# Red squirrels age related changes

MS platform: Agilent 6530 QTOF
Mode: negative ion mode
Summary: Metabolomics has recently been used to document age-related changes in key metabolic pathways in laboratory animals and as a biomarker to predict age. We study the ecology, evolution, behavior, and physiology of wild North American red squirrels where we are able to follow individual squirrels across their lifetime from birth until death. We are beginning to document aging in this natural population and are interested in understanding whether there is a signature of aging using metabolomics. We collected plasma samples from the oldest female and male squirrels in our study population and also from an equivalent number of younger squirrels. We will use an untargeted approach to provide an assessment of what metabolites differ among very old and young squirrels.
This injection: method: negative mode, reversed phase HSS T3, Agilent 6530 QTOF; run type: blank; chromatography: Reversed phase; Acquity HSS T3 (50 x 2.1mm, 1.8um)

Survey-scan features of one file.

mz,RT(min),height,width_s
636.086,0.80,1.2e3,5
629.131,0.81,4.1e3,5
393.011,0.81,1.5e3,5
345.000,0.82,8.3e3,5
666.095,0.82,1.3e3,4
115.005,0.82,2.4e3,3
166.016,0.82,1.7e3,4
330.042,0.82,1.6e3,5
725.090,0.85,5.7e3,3
208.935,0.85,2.9e3,3
681.037,0.85,1.6e3,3
658.043,0.86,6.7e3,3
665.070,0.86,5.0e3,3
687.053,0.86,2.2e3,2
330.001,0.86,1.6e3,3
306.894,0.86,1.5e3,3
306.997,0.86,1.5e3,3
156.972,0.87,7.8e3,3
129.999,0.87,5.3e3,3
69.002,0.87,4.3e3,3
486.037,0.87,4.1e3,3
341.965,0.87,3.2e3,3
650.097,0.87,3.0e3,3
444.960,0.87,3.0e3,3
325.000,0.87,2.6e3,3
747.072,0.87,2.1e3,3
426.978,0.87,1.8e3,3
411.999,0.87,1.8e3,3
494.988,0.87,1.7e3,3
192.983,0.87,1.6e3,3
354.956,0.87,1.3e3,3
165.968,0.87,5.6e3,3
318.003,0.87,5.6e3,3
296.021,0.87,5.0e3,3
225.970,0.87,3.4e3,3
308.054,0.87,3.4e3,3
464.052,0.87,3.3e3,3
146.003,0.87,3.2e3,2
391.021,0.87,3.0e3,3
255.982,0.87,2.6e3,3
352.017,0.87,2.4e3,3
497.032,0.87,2.2e3,3
466.041,0.87,1.9e3,3
811.126,0.87,1.2e3,11
185.951,0.88,7.7e3,3
336.009,0.88,5.1e3,3
503.040,0.88,4.8e3,3
671.075,0.88,4.0e3,3
134.990,0.88,4.0e3,3
680.029,0.88,1.8e3,3
817.133,0.88,1.6e3,3
433.019,0.91,4.3e3,2
687.073,0.91,2.0e3,2
352.052,0.91,1.6e3,2
412.040,0.91,1.6e3,3
194.997,0.91,1.5e3,3
96.969,0.92,6.0e3,2
202.042,0.92,2.9e3,2
456.008,0.92,2.1e3,2
269.087,0.92,5.1e3,2
101.025,0.92,5.0e3,2
257.026,0.92,3.3e3,3
233.032,0.92,2.9e3,2
638.143,0.92,2.4e3,2
817.140,0.92,2.1e3,6
504.081,0.92,1.9e3,2
796.166,0.92,1.6e3,11
680.048,0.92,1.5e3,2
826.445,0.94,1.5e3,3
156.973,0.95,7.7e3,7
269.045,0.95,4.7e3,6
148.940,0.95,4.4e3,4
795.152,0.95,4.2e3,5
514.050,0.95,3.6e3,3
503.041,0.96,7.6e3,5
240.006,0.96,4.9e3,3
160.020,0.96,4.4e3,4
497.031,0.96,3.9e3,6
525.023,0.96,2.8e3,6
296.020,0.96,2.5e3,5
519.013,0.96,2.5e3,5
306.991,0.96,2.3e3,5
216.972,0.97,5.5e3,5
318.004,0.97,4.2e3,4
150.985,0.97,3.7e3,5
364.996,0.97,2.9e3,4
197.026,0.97,1.9e3,7
455.973,0.97,1.7e3,4
639.107,0.97,1.3e3,4
114.966,0.97,6.9e3,3
186.003,0.97,6.5e3,5
294.968,0.97,3.0e3,7
333.054,0.97,2.8e3,7
796.157,0.97,1.6e3,4
534.979,0.97,1.3e3,7
365.050,0.97,1.3e3,6
279.995,0.98,4.0e3,6
225.018,0.98,2.8e3,6
444.962,0.98,2.6e3,5
601.019,0.98,2.3e3,7
